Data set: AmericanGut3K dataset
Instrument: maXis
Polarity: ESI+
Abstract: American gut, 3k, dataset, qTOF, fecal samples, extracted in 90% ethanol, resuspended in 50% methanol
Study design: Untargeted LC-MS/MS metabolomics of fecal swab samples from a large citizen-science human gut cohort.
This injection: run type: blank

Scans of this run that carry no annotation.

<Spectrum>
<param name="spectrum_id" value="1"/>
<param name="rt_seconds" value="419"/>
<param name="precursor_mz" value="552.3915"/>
<mz>99.0784 117.0831 161.1306 175.1296 177.1074 182.9645 186.1397 215.1473 230.9080 232.9203 239.1430 245.1586 271.3282 273.1847 291.2187 354.0564 389.2563 406.9408 419.7514 487.2433 501.1544 543.8857</mz>
<ab>39 39 44 71 54 51 89 100 34 62 41 39 49 61 28 52 38 33 43 46 30 43</ab>
</Spectrum>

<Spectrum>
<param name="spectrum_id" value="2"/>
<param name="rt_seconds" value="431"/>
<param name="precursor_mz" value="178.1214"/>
<mz>91.0503 119.0502 178.1214</mz>
<ab>6 14 100</ab>
</Spectrum>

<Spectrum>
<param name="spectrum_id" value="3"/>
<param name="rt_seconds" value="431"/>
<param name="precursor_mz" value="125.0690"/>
<mz>84.9391 108.0461 108.0764</mz>
<ab>96 100 86</ab>
</Spectrum>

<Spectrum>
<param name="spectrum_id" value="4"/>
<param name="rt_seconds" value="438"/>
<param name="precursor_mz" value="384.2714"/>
<mz>109.0962 116.0678 125.1353 126.1324 187.0348 244.0869 252.0798 265.2516 282.2711 323.2473 325.2293 338.3386 356.1459 366.8353 366.9310 384.2751</mz>
<ab>28 31 29 19 22 26 28 34 18 24 29 22 28 24 28 100</ab>
</Spectrum>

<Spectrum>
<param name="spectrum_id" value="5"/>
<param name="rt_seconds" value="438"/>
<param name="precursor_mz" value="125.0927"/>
<mz>83.0580 84.0364 106.8996</mz>
<ab>70 82 100</ab>
</Spectrum>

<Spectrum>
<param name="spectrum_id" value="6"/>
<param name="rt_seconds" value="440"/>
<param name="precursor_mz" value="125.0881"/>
<mz>80.0483 83.0601 97.0703</mz>
<ab>60 89 100</ab>
</Spectrum>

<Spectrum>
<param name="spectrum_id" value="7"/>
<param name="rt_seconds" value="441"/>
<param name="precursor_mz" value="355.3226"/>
<mz>74.9875 95.0152 95.0844 101.0406 111.1175 119.0875 135.0846 148.0788 165.1653 177.1237 205.1613 219.1790 252.1886 295.2734 297.2997 313.2952 314.2920 322.7807 331.3035 332.3093 338.3619 353.2598</mz>
<ab>9 14 7 12 10 11 9 7 6 6 6 11 8 12 7 10 8 6 100 9 9 8</ab>
</Spectrum>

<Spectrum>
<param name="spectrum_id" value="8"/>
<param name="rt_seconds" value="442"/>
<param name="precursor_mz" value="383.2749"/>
<mz>111.0781 319.3062 327.1947 343.2162 345.0355 383.2775</mz>
<ab>4 11 5 5 6 100</ab>
</Spectrum>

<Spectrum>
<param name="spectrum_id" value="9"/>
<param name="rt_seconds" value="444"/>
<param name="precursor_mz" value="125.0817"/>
<mz>124.0397 124.0858 125.0750 125.1102</mz>
<ab>3 100 20 4</ab>
</Spectrum>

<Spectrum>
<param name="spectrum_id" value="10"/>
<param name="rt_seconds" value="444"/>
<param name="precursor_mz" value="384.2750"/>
<mz>80.9441 121.1023 259.1133 299.0411 325.1957 336.8205 358.8768 382.3333 382.4458 384.2765</mz>
<ab>20 19 16 17 16 23 12 10 100 83</ab>
</Spectrum>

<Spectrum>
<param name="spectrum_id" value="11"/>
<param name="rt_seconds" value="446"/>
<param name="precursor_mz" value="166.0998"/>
<mz>80.9483 83.0621 107.0609 108.0571 121.0752 124.0857 125.0767</mz>
<ab>10 7 6 6 14 100 12</ab>
</Spectrum>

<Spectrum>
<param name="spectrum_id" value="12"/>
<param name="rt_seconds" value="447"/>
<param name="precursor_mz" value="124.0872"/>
<mz>123.0879 124.0380 124.0858</mz>
<ab>3 3 100</ab>
</Spectrum>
